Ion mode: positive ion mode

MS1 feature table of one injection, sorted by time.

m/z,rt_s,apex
265.151,227,4.6e1
145.931,227,1.2e1
332.212,228,1.6e1
666.094,228,1.4e1
1214.204,228,3.2e1
1215.234,228,3.1e1
186.952,228,2.9e1
608.094,228,2.7e1
115.965,228,1.2e1
924.124,228,1.2e1
676.084,228,1.1e1
114.964,228,9.7e0
579.130,229,4.6e1
680.066,229,4.5e1
605.134,229,1.8e1
393.201,230,1.8e1
604.138,231,5.2e1
579.137,231,3.8e1
318.033,231,1.6e1
582.854,231,1.2e1
1215.203,232,4.3e1
338.549,232,2.7e1
440.115,232,2.3e1
310.041,232,1.0e1
409.185,233,4.5e1
1145.296,233,4.3e1
600.104,233,2.6e1
1201.207,233,1.3e1
588.135,233,4.9e1
110.016,234,9.1e0
641.115,234,1.1e1
1245.288,235,2.4e1
969.633,235,1.7e1
545.041,236,4.4e1
649.111,236,3.0e1
447.093,236,2.9e1
186.960,236,2.5e1
111.985,236,1.4e1
659.139,236,1.3e1
385.119,236,1.3e1
544.027,236,1.1e1
545.030,236,3.2e1
515.139,237,3.0e1
727.200,238,2.8e1
117.936,238,1.1e1
139.024,238,1.0e1
640.784,238,1.4e1
100.506,238,9.1e0
114.971,239,1.0e1
141.960,239,3.5e1
186.955,239,2.4e1
334.138,239,1.3e1
339.055,240,3.2e1
727.012,240,2.3e1
112.016,240,1.1e1
449.000,240,1.0e1
435.974,241,4.4e1
431.999,241,3.6e1
111.983,242,1.3e1
652.805,243,5.4e1
128.952,243,5.1e1
432.275,243,1.8e1
660.817,243,1.2e1
588.142,244,3.0e1
665.077,244,1.8e1
451.120,245,3.2e1
171.997,245,1.0e1
1069.120,245,2.6e1
293.065,246,3.0e1
481.979,246,2.2e1
112.964,246,1.3e1
111.986,247,1.3e1
471.090,248,5.1e1
100.508,248,9.1e0
143.960,248,1.1e1
171.990,249,1.2e1
773.194,249,4.4e1
331.545,249,1.7e1
592.108,250,4.6e1
664.072,250,4.4e1
593.118,250,3.2e1
331.050,250,1.2e1
659.100,250,2.6e1
900.630,250,2.4e1
310.040,250,2.0e1
667.091,251,1.2e1
581.157,251,9.1e0
181.049,252,3.7e1
563.208,252,2.7e1
157.999,252,1.0e1
112.960,252,1.4e1
110.016,252,9.1e0
112.018,253,1.0e1
115.962,253,1.5e1
476.298,254,2.0e1
481.253,254,1.6e1
114.968,254,1.2e1
610.273,255,1.9e1
463.121,255,9.1e0
529.039,257,4.1e1
325.038,257,2.4e1
945.155,257,1.6e1
1248.240,257,1.1e1
563.222,257,1.1e1
1784.485,257,4.4e1
634.120,257,1.5e1
1228.278,257,1.2e1
621.613,257,1.1e1
1213.286,258,4.1e1
599.590,258,3.2e1
1246.252,258,2.7e1
552.316,258,2.7e1
652.093,258,2.4e1
738.070,258,2.2e1
614.131,258,1.9e1
1241.245,258,1.3e1
536.230,258,1.0e1
339.084,260,4.5e1
186.958,260,3.0e1
130.966,260,5.2e1
111.981,260,2.2e1
593.150,260,1.2e1
114.971,261,1.4e1
100.507,261,1.0e1
112.016,261,1.3e1
145.932,261,1.1e1
741.198,262,4.1e1
156.965,262,9.1e0
112.955,262,1.1e1
337.052,263,2.4e1
169.980,263,9.8e0
179.071,263,4.8e1
395.092,263,4.6e1
780.182,263,4.2e1
755.182,263,2.6e1
105.034,263,2.3e1
664.075,263,2.3e1
171.996,263,1.3e1
814.136,264,1.5e1
1435.320,264,2.1e1
791.211,265,4.2e1
1249.350,265,2.5e1
320.076,265,2.4e1
651.616,265,2.1e1
177.056,265,1.0e1
623.128,265,3.5e1
624.637,265,3.3e1
840.120,265,3.2e1
802.183,265,2.6e1
559.058,265,2.5e1
665.097,265,1.9e1
720.102,265,1.1e1
422.065,265,1.1e1
650.112,265,1.1e1
680.105,266,4.6e1
219.101,266,3.3e1
340.046,266,2.7e1
421.058,266,1.3e1
801.192,266,3.1e1
115.964,266,1.5e1
611.157,267,1.8e1
577.145,267,1.6e1
158.004,267,1.0e1
112.014,268,1.4e1
169.984,268,1.3e1
114.972,268,1.2e1
804.096,268,1.1e1
130.966,268,4.3e1
597.167,269,1.1e1
496.218,269,2.5e1
483.240,270,4.2e1
737.074,270,2.1e1
771.209,270,2.8e1
484.235,270,1.2e1
536.214,271,1.0e1
682.125,272,3.7e1
145.933,272,1.3e1
715.128,272,5.1e1
169.979,273,1.2e1
415.105,273,1.3e1
577.150,274,2.5e1
565.150,274,1.3e1
235.181,274,1.2e1
186.962,274,2.8e1
758.201,275,3.2e1
112.017,275,1.7e1
182.970,275,1.2e1
114.970,275,1.2e1
110.019,276,1.4e1
461.768,276,1.4e1
156.968,277,9.1e0
193.084,278,1.7e1
159.966,278,1.2e1
670.162,279,3.1e1
111.983,279,1.9e1
358.136,280,5.5e1
137.058,280,1.6e1
566.272,280,1.4e1
626.180,280,1.2e1
609.184,280,3.9e1
593.149,280,3.9e1
759.226,280,3.2e1
139.024,280,1.4e1
112.958,281,1.1e1
303.049,281,3.8e1
545.202,282,3.7e1
165.057,282,3.1e1
344.251,282,1.2e1
577.142,282,2.5e1
360.154,282,2.1e1
169.975,282,1.3e1
111.985,283,1.8e1
158.000,283,1.3e1
736.390,284,1.1e1
117.937,284,9.1e0
655.194,285,3.6e1
186.958,285,3.5e1
596.169,285,1.6e1
832.237,285,1.1e1
339.071,285,5.3e1
128.951,286,4.5e1
156.970,286,1.5e1
112.015,288,2.0e1
577.160,289,3.3e1
169.981,289,1.9e1
111.984,289,1.8e1
375.007,290,3.8e1
165.055,290,1.2e1
828.147,291,2.5e1
1627.362,291,1.4e1
800.183,291,3.1e1
141.963,291,2.5e1
809.150,292,2.7e1
1541.413,292,4.9e1
1564.338,292,4.4e1
1593.409,292,1.9e1
790.184,292,1.3e1
783.660,292,1.2e1
827.135,293,4.9e1
648.079,293,4.5e1
797.658,293,3.9e1
1563.408,293,3.6e1
649.086,293,3.6e1
914.125,293,1.7e1
433.112,293,1.1e1
809.168,294,1.6e1
787.208,294,1.6e1
577.151,294,3.4e1
625.177,294,2.4e1
709.112,295,1.2e1
110.018,295,1.5e1
463.127,296,2.6e1
207.068,296,3.7e1
578.155,296,1.3e1
145.930,298,1.3e1
117.936,298,9.7e0
355.122,298,2.0e1
141.963,299,2.9e1
693.164,299,1.2e1
141.959,300,4.2e1
156.970,300,1.1e1
189.090,301,1.5e1
100.509,301,1.0e1
569.822,302,2.1e1
111.987,302,1.6e1
661.178,302,4.3e1
569.312,302,2.6e1
701.178,302,2.5e1
331.087,303,1.8e1
738.122,303,1.4e1
655.184,303,2.7e1
589.190,303,1.6e1
141.956,304,2.5e1
115.967,304,1.5e1
154.993,304,1.5e1
112.017,305,2.3e1
347.077,305,4.8e1
509.130,305,3.9e1
171.993,305,1.6e1
599.132,305,1.3e1
112.961,307,1.4e1
595.165,307,3.6e1
351.070,307,3.1e1
141.961,308,3.5e1
100.507,311,1.0e1
799.174,311,4.7e1
639.182,311,3.1e1
169.980,311,1.4e1
159.966,311,1.1e1
186.956,312,3.3e1
433.110,312,4.0e1
141.957,312,3.7e1
115.963,313,1.7e1
139.025,313,1.2e1
209.150,314,2.2e1
105.031,314,1.7e1
401.157,315,1.5e1
114.968,315,1.3e1
452.009,315,1.3e1
145.937,315,9.7e0
169.984,315,1.1e1
891.178,316,4.8e1
857.158,316,1.4e1
633.093,318,4.3e1
830.193,318,3.5e1
1532.340,318,3.1e1
354.086,318,2.4e1
1010.225,318,1.4e1
629.094,318,1.2e1
515.123,318,3.3e1
546.048,318,1.7e1
1017.250,318,1.6e1
592.056,319,5.2e1
772.231,319,1.8e1
469.034,319,1.2e1
111.982,319,1.8e1
831.176,319,1.7e1
214.181,320,3.8e1
948.466,321,1.2e1
191.145,321,3.0e1
993.301,321,1.3e1
100.509,321,1.1e1
393.193,322,3.1e1
133.099,322,1.9e1
801.207,322,1.2e1
158.005,322,1.0e1
110.020,322,1.5e1
186.954,323,3.6e1
139.987,323,1.2e1
112.016,324,1.8e1
837.231,324,1.0e1
835.262,324,2.5e1
111.988,325,2.4e1
169.978,325,2.1e1
154.993,325,1.5e1
156.964,325,1.3e1
520.231,326,1.3e1
159.964,326,1.1e1
141.961,327,3.4e1
112.018,328,1.8e1
719.224,328,4.9e1
659.199,328,4.3e1
154.996,329,1.5e1
115.965,330,2.3e1
156.969,330,1.3e1
331.086,331,3.4e1
141.958,331,3.1e1
171.994,331,1.3e1
158.007,331,1.2e1
145.933,331,9.2e0
139.989,331,1.6e1
100.507,331,1.4e1
711.189,332,5.1e1
714.203,332,3.3e1
771.210,332,3.5e1
491.120,332,2.7e1
715.191,333,3.2e1
801.230,334,4.9e1
802.221,334,2.7e1
143.958,334,1.1e1
115.964,337,1.6e1
720.231,338,3.3e1
112.959,338,1.3e1
563.276,339,2.1e1
114.971,339,1.8e1
159.966,339,1.2e1
599.308,339,4.5e1
171.997,339,1.4e1
128.955,340,5.3e1
141.961,340,3.9e1
236.940,341,1.1e1
405.115,341,2.0e1
493.130,344,2.6e1
229.142,345,1.3e1
171.992,346,1.5e1
186.958,346,4.1e1
110.018,346,1.8e1
330.073,346,1.4e1
112.961,347,1.1e1
139.021,347,1.1e1
169.978,348,1.6e1
114.972,348,1.2e1
171.998,348,1.6e1
139.988,348,1.3e1
100.508,349,1.3e1
241.888,351,1.3e1
145.932,351,1.0e1
110.021,352,1.6e1
154.989,352,1.9e1
227.025,352,1.4e1
1294.083,353,1.5e1
171.993,354,1.3e1
237.958,354,4.1e1
121.030,354,1.7e1
110.020,355,1.6e1
186.957,356,3.7e1
169.984,356,1.2e1
1478.308,357,1.2e1
1705.484,357,2.1e1
114.969,358,1.2e1
